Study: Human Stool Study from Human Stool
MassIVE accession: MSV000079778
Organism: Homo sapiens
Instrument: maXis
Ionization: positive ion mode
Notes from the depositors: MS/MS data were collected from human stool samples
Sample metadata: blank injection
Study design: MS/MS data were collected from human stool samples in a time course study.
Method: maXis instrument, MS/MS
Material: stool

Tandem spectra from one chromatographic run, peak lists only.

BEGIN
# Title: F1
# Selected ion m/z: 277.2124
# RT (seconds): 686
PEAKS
(275.278, 6); (274.267, 6); (266.855, 6); (256.059, 7)
(230.011, 6); (229.929, 7); (213.932, 6); (203.937, 6)
(197.927, 7); (192.906, 7); (191.878, 7); (189.164, 7)
(178.918, 6); (171.963, 8); (171.078, 6); (170.953, 8)
(156.888, 14); (149.024, 100); (137.055, 6); (133.100, 6)
(121.030, 12); (107.086, 6)
END

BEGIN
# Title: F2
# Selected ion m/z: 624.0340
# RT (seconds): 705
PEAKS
(624.027, 4); (622.028, 100); (558.016, 5); (540.004, 12)
(477.989, 4); (475.994, 3); (393.971, 4); (351.958, 3)
END

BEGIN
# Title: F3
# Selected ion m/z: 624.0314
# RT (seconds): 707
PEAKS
(624.035, 4); (622.027, 100); (558.016, 5); (540.005, 10)
(477.990, 10); (393.970, 3); (331.952, 3)
END

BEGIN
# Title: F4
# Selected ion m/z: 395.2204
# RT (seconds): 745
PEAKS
(349.187, 27); (333.174, 25); (331.177, 44); (313.166, 38)
(209.083, 28); (199.026, 40); (199.001, 43); (191.001, 46)
(189.005, 97); (185.010, 70); (184.986, 62); (176.985, 40)
(174.990, 100); (173.009, 70); (172.991, 26); (170.995, 66)
(167.035, 31); (158.994, 97); (157.016, 31); (156.981, 49)
(145.017, 33); (143.000, 26)
END

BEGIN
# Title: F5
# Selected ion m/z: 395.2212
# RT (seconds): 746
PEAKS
(313.165, 25); (203.019, 18); (199.026, 26); (199.000, 24)
(189.006, 58); (187.006, 20); (185.012, 28); (184.986, 31)
(179.002, 19); (177.005, 18); (176.985, 30); (174.989, 100)
(173.010, 41); (170.993, 59); (167.036, 20); (160.991, 21)
(158.996, 59); (153.021, 19); (152.995, 23); (142.999, 22)
(131.000, 19); (126.970, 19)
END

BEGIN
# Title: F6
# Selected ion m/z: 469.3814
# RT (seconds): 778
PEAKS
(469.386, 100); (466.228, 13); (364.232, 14); (339.222, 11)
(339.173, 12); (327.227, 11); (327.183, 12); (287.173, 13)
(261.875, 11); (222.883, 12); (221.144, 12); (215.885, 11)
(203.923, 13); (194.916, 13); (193.174, 14); (187.005, 17)
(177.123, 14); (176.874, 12); (160.990, 11); (153.008, 12)
(113.115, 12); (101.070, 11)
END

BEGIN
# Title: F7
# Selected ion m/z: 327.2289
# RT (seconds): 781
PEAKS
(327.229, 100); (325.312, 12); (325.216, 17); (324.940, 12)
(284.292, 19); (269.123, 13); (263.893, 16); (251.906, 18)
(235.906, 13); (233.903, 19); (230.891, 21); (227.021, 12)
(217.151, 13); (216.883, 22); (215.890, 21); (210.884, 24)
(201.058, 15); (192.872, 13); (126.971, 12); (123.121, 12)
(109.105, 12); (97.105, 13)
END

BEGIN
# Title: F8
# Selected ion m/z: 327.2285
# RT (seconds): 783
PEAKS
(327.229, 100); (325.211, 10); (301.210, 9); (261.901, 10)
(243.890, 13); (238.878, 11); (233.898, 14); (230.871, 9)
(228.898, 10); (199.895, 8); (192.874, 13); (189.000, 8)
(187.228, 8); (186.101, 8); (184.991, 9); (172.025, 8)
(165.106, 11); (149.129, 8); (149.024, 14); (139.077, 12)
(115.966, 8); (102.091, 8)
END

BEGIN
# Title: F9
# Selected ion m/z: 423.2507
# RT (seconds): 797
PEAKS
(359.207, 53); (241.070, 36); (209.086, 35); (203.023, 37)
(201.041, 36); (199.025, 87); (195.067, 32); (191.000, 45)
(189.005, 93); (187.004, 38); (185.010, 100); (184.988, 43)
(183.041, 36); (181.051, 52); (177.007, 40); (174.991, 81)
(173.010, 85); (171.034, 39); (170.995, 65); (158.996, 51)
(157.018, 40); (116.972, 43)
END

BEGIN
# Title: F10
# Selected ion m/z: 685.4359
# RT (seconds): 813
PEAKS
(685.438, 100); (683.412, 7); (578.512, 7); (527.353, 7)
(500.072, 8); (446.774, 10); (441.203, 8); (432.384, 7)
(369.047, 7); (342.974, 7); (342.760, 7); (315.203, 7)
(303.153, 9); (300.287, 7); (269.179, 7); (262.876, 7)
(201.089, 10); (188.070, 8); (184.205, 7); (155.103, 7)
(147.065, 8); (131.089, 8)
END

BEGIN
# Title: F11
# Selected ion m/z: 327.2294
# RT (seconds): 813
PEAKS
(327.227, 100); (325.137, 7); (284.306, 5); (256.880, 6)
(256.266, 6); (253.905, 5); (245.880, 9); (243.876, 5)
(239.128, 7); (238.882, 11); (233.897, 8); (220.867, 12)
(217.887, 9); (215.890, 16); (215.085, 6); (211.151, 6)
(203.174, 5); (201.061, 5); (169.058, 5); (159.119, 6)
(159.054, 6); (116.975, 6)
END

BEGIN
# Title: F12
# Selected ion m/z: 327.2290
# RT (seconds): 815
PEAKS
(327.227, 100); (325.324, 10); (325.270, 11); (325.210, 12)
(285.297, 8); (285.231, 6); (283.040, 6); (263.894, 7)
(261.894, 15); (256.263, 12); (240.874, 9); (233.896, 11)
(230.868, 9); (229.089, 7); (227.180, 6); (204.867, 6)
(180.031, 6); (136.980, 7); (117.960, 10); (107.088, 11)
(101.100, 7); (97.066, 7)
END

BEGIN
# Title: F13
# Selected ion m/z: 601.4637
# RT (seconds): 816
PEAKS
(601.465, 100); (599.530, 9); (585.537, 9); (549.682, 10)
(504.169, 9); (467.096, 8); (445.330, 8); (431.194, 9)
(413.276, 8); (401.151, 8); (373.263, 9); (354.349, 9)
(324.302, 9); (315.193, 8); (304.812, 8); (269.188, 8)
(237.165, 9); (233.892, 10); (216.028, 9); (147.116, 9)
(135.081, 11); (99.048, 9)
END

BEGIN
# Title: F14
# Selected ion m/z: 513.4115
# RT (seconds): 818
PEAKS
(513.410, 100); (478.132, 2); (471.069, 2); (426.789, 2)
(415.093, 2); (398.730, 2); (353.209, 2); (347.176, 2)
(343.220, 2); (325.223, 2); (315.793, 2); (313.100, 2)
(308.188, 2); (283.267, 3); (265.140, 2); (261.039, 2)
(256.264, 2); (177.168, 2); (169.056, 2); (168.919, 2)
(163.105, 2); (149.020, 2)
END

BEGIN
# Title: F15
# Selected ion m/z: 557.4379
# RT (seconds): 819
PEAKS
(557.439, 100); (555.367, 4); (527.317, 4); (512.487, 4)
(511.488, 3); (493.484, 3); (459.075, 5); (438.994, 4)
(425.090, 4); (391.315, 4); (391.212, 3); (389.069, 3)
(387.291, 4); (302.824, 4); (297.239, 5); (261.151, 3)
(247.137, 4); (219.212, 4); (205.120, 4); (177.115, 4)
(176.095, 5); (111.048, 4)
END

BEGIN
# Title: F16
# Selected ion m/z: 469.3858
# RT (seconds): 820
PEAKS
(469.385, 100); (467.435, 2); (467.328, 3); (462.138, 2)
(429.157, 2); (425.246, 2); (418.506, 2); (383.284, 2)
(378.725, 2); (374.181, 2); (339.324, 2); (337.156, 2)
(327.230, 2); (312.956, 2); (301.110, 2); (287.172, 5)
(284.820, 2); (228.214, 2); (186.981, 2); (162.905, 4)
(142.943, 2); (128.963, 2)
END

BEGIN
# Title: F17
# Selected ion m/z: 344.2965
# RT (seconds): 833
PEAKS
(344.293, 100); (342.376, 9); (342.319, 13); (329.273, 18)
(323.183, 10); (314.283, 10); (314.251, 9); (312.225, 10)
(285.226, 13); (273.204, 12); (257.145, 9); (256.129, 10)
(203.174, 11); (188.146, 13); (187.169, 11); (160.985, 10)
(157.960, 9); (149.130, 11); (131.082, 10); (118.973, 9)
(95.088, 13); (91.057, 10)
END

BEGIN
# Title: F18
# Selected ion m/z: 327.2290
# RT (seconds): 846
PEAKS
(327.228, 100); (325.217, 25); (271.208, 9); (267.905, 9)
(261.895, 13); (257.270, 10); (253.904, 13); (249.166, 10)
(243.883, 11); (240.877, 9); (238.872, 13); (233.898, 21)
(230.888, 15); (220.899, 9); (219.899, 10); (219.214, 10)
(215.890, 17); (205.955, 10); (204.869, 10); (200.996, 9)
(200.148, 12); (161.136, 10)
END

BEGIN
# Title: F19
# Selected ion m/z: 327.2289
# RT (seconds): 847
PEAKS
(327.231, 100); (325.218, 15); (281.897, 17); (269.123, 8)
(263.891, 12); (262.899, 8); (261.896, 23); (257.024, 8)
(251.912, 9); (245.877, 9); (240.874, 9); (233.899, 21)
(230.875, 12); (220.867, 12); (216.888, 8); (215.777, 9)
(202.874, 8); (196.880, 8); (192.873, 16); (162.892, 10)
(105.069, 8); (51.029, 9)
END

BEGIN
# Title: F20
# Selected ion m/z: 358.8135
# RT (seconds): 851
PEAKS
(357.257, 51); (334.966, 86); (319.761, 56); (311.340, 51)
(311.203, 90); (270.154, 49); (269.952, 63); (259.192, 51)
(238.888, 56); (237.729, 69); (233.078, 57); (229.159, 51)
(220.188, 68); (207.117, 75); (199.163, 96); (198.190, 64)
(190.929, 52); (183.120, 63); (179.033, 57); (159.116, 62)
(133.104, 100); (121.105, 63)
END

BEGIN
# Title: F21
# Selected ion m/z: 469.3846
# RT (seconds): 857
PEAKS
(469.388, 100); (467.348, 9); (426.375, 10); (396.083, 9)
(386.302, 10); (362.194, 10); (346.243, 11); (339.193, 10)
(313.125, 11); (282.201, 8); (259.167, 8); (230.125, 8)
(219.051, 10); (217.031, 8); (215.068, 12); (215.010, 10)
(185.035, 11); (172.997, 8); (158.964, 10); (139.077, 9)
(126.050, 9); (109.109, 11)
END

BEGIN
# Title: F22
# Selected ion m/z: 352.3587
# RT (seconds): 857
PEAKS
(352.357, 100); (350.286, 9); (350.231, 12); (312.330, 9)
(306.324, 11); (290.113, 9); (288.230, 9); (285.255, 9)
(284.303, 11); (269.224, 9); (244.895, 9); (190.899, 8)
(186.218, 11); (185.127, 11); (184.889, 10); (164.064, 11)
(137.143, 11); (134.104, 10); (111.120, 12); (107.051, 11)
(103.076, 12); (100.111, 10)
END

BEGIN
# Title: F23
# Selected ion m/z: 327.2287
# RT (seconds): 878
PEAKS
(327.229, 100); (325.210, 21); (286.149, 8); (258.272, 9)
(256.266, 9); (253.909, 13); (243.882, 12); (240.882, 8)
(235.890, 8); (233.928, 8); (233.901, 10); (220.873, 16)
(215.893, 23); (210.883, 13); (192.874, 17); (191.889, 10)
(189.164, 8); (156.067, 8); (120.965, 7); (118.962, 8)
(98.963, 8); (54.018, 8)
END

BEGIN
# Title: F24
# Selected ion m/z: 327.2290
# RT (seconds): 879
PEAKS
(327.228, 100); (325.211, 27); (311.000, 15); (293.138, 11)
(275.239, 11); (264.891, 13); (262.899, 10); (238.876, 16)
(235.892, 19); (234.904, 21); (233.898, 19); (231.881, 11)
(230.862, 13); (228.895, 12); (217.887, 12); (215.890, 18)
(212.876, 11); (174.871, 15); (127.114, 14); (117.957, 11)
(116.987, 11); (115.960, 10)
END

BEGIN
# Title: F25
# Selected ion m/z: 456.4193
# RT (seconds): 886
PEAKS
(456.420, 100); (454.254, 6); (417.449, 6); (416.317, 7)
(413.373, 7); (392.408, 6); (385.150, 10); (381.212, 8)
(343.228, 5); (341.239, 8); (303.132, 6); (287.121, 6)
(285.178, 6); (266.154, 6); (264.089, 7); (231.932, 5)
(221.044, 7); (217.104, 7); (201.044, 8); (191.980, 6)
(115.077, 7); (109.063, 9)
END

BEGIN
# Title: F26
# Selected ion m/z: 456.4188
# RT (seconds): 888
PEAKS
(456.420, 100); (420.154, 6); (417.226, 6); (417.189, 9)
(397.279, 7); (383.206, 7); (373.236, 7); (349.242, 6)
(346.102, 6); (289.149, 7); (288.065, 6); (287.040, 7)
(255.052, 6); (246.191, 6); (233.096, 9); (227.138, 6)
(178.966, 9); (158.961, 7); (156.992, 6); (135.121, 7)
(128.993, 6); (123.110, 6)
END

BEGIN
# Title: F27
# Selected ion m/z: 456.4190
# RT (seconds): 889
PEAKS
(456.420, 100); (435.021, 9); (420.322, 11); (411.150, 13)
(410.380, 9); (399.290, 11); (369.326, 9); (359.788, 11)
(343.265, 11); (323.258, 8); (321.246, 8); (278.779, 9)
(247.184, 8); (228.098, 11); (199.003, 8); (183.144, 14)
(171.119, 11); (159.114, 9); (158.961, 9); (158.100, 8)
(133.136, 13); (133.102, 15)
END

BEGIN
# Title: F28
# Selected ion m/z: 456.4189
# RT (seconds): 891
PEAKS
(456.420, 100); (454.339, 7); (441.391, 7); (431.099, 12)
(417.279, 7); (413.248, 8); (388.124, 8); (383.342, 10)
(377.897, 11); (351.217, 8); (346.221, 7); (343.228, 8)
(337.120, 7); (326.052, 8); (316.708, 7); (312.281, 8)
(297.253, 11); (223.147, 7); (209.090, 7); (193.161, 8)
(190.899, 7); (137.057, 8)
END

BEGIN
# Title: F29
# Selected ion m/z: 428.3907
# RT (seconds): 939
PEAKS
(428.387, 100); (426.370, 22); (385.237, 7); (385.123, 10)
(374.936, 9); (373.183, 8); (359.141, 8); (318.172, 9)
(302.154, 8); (259.254, 7); (228.996, 9); (228.059, 8)
(205.029, 9); (202.102, 8); (192.024, 7); (186.007, 7)
(184.889, 9); (183.050, 7); (178.119, 12); (163.116, 7)
(126.967, 8); (124.915, 11)
END

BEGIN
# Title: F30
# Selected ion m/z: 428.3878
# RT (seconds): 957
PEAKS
(428.387, 100); (426.360, 10); (425.354, 7); (391.126, 8)
(357.211, 10); (339.189, 7); (334.181, 6); (333.194, 6)
(285.121, 9); (281.194, 6); (277.854, 10); (269.110, 7)
(262.854, 8); (261.264, 8); (244.171, 7); (203.779, 6)
(200.033, 9); (196.050, 12); (187.006, 7); (174.984, 7)
(164.989, 8); (158.961, 8)
END

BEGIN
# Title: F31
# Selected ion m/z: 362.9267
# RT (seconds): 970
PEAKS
(361.219, 9); (361.144, 17); (360.367, 9); (319.179, 8)
(315.175, 10); (308.125, 10); (278.271, 8); (269.247, 11)
(267.216, 8); (247.168, 10); (226.950, 57); (199.143, 9)
(184.887, 12); (180.974, 10); (178.956, 10); (170.963, 11)
(158.965, 100); (158.100, 9); (152.119, 8); (121.157, 10)
(121.107, 10); (90.978, 9)
END

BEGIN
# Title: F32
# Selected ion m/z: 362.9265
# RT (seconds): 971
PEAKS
(361.343, 10); (325.372, 10); (309.114, 8); (278.083, 6)
(272.161, 6); (259.205, 6); (246.909, 6); (233.081, 7)
(228.170, 6); (226.953, 38); (212.873, 8); (206.992, 7)
(188.075, 11); (184.913, 7); (177.094, 6); (176.970, 6)
(168.000, 6); (158.964, 100); (137.094, 7); (94.075, 7)
(92.979, 8); (90.978, 12)
END

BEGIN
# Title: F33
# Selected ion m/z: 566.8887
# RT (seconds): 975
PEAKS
(549.263, 7); (433.761, 7); (405.795, 7); (363.118, 8)
(362.920, 13); (318.927, 9); (313.163, 8); (288.065, 10)
(287.148, 7); (252.882, 10); (249.926, 7); (242.122, 7)
(232.129, 7); (228.968, 11); (226.951, 100); (221.139, 7)
(210.118, 9); (201.196, 10); (184.889, 8); (184.181, 9)
(158.964, 40); (118.969, 8)
END

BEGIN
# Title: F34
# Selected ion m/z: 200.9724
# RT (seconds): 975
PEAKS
(177.963, 14); (159.948, 18); (159.094, 10); (155.975, 18)
(143.966, 13); (142.938, 14); (141.937, 32); (137.965, 35)
(133.973, 16); (131.949, 14); (128.145, 39); (115.979, 14)
(114.948, 54); (113.968, 9); (113.940, 16); (109.971, 9)
(101.124, 10); (100.117, 10); (96.939, 100); (84.935, 10)
(78.923, 9); (50.968, 10)
END

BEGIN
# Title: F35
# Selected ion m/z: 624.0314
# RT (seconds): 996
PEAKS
(624.038, 3); (622.029, 100); (558.014, 4); (540.004, 11)
(477.989, 5); (393.973, 5)
END

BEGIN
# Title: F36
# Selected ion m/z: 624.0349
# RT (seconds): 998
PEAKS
(622.029, 100); (558.016, 7); (540.006, 13); (477.987, 6)
(455.987, 3)
END

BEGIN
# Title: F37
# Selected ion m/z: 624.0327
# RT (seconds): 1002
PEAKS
(622.029, 100); (558.014, 4); (540.006, 12); (477.988, 6)
(475.994, 3)
END

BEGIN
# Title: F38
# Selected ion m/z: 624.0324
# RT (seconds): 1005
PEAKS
(624.030, 4); (622.029, 100); (558.017, 6); (540.005, 16)
(477.988, 7); (413.976, 4); (393.971, 5)
END

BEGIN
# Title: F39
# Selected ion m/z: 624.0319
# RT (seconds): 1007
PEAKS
(622.029, 100); (558.014, 5); (540.006, 16); (477.988, 5)
(475.992, 3); (393.969, 4)
END

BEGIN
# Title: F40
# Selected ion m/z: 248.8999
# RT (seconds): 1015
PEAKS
(237.119, 7); (236.880, 7); (206.863, 8); (196.934, 14)
(192.909, 8); (189.101, 8); (177.099, 7); (172.923, 8)
(172.868, 8); (170.934, 7); (167.918, 13); (165.910, 15)
(162.919, 8); (157.895, 7); (144.918, 7); (133.970, 36)
(127.976, 8); (115.960, 100); (114.959, 8); (113.965, 13)
(111.999, 7); (97.968, 7)
END

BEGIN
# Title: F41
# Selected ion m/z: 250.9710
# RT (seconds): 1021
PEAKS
(228.955, 11); (227.938, 13); (224.928, 23); (205.900, 10)
(199.999, 10); (198.879, 11); (186.932, 12); (183.852, 20)
(179.914, 10); (177.910, 22); (168.947, 20); (163.108, 11)
(163.021, 10); (160.912, 10); (151.981, 11); (151.862, 25)
(133.969, 40); (131.975, 15); (116.960, 10); (116.913, 10)
(115.961, 100); (111.968, 10)
END
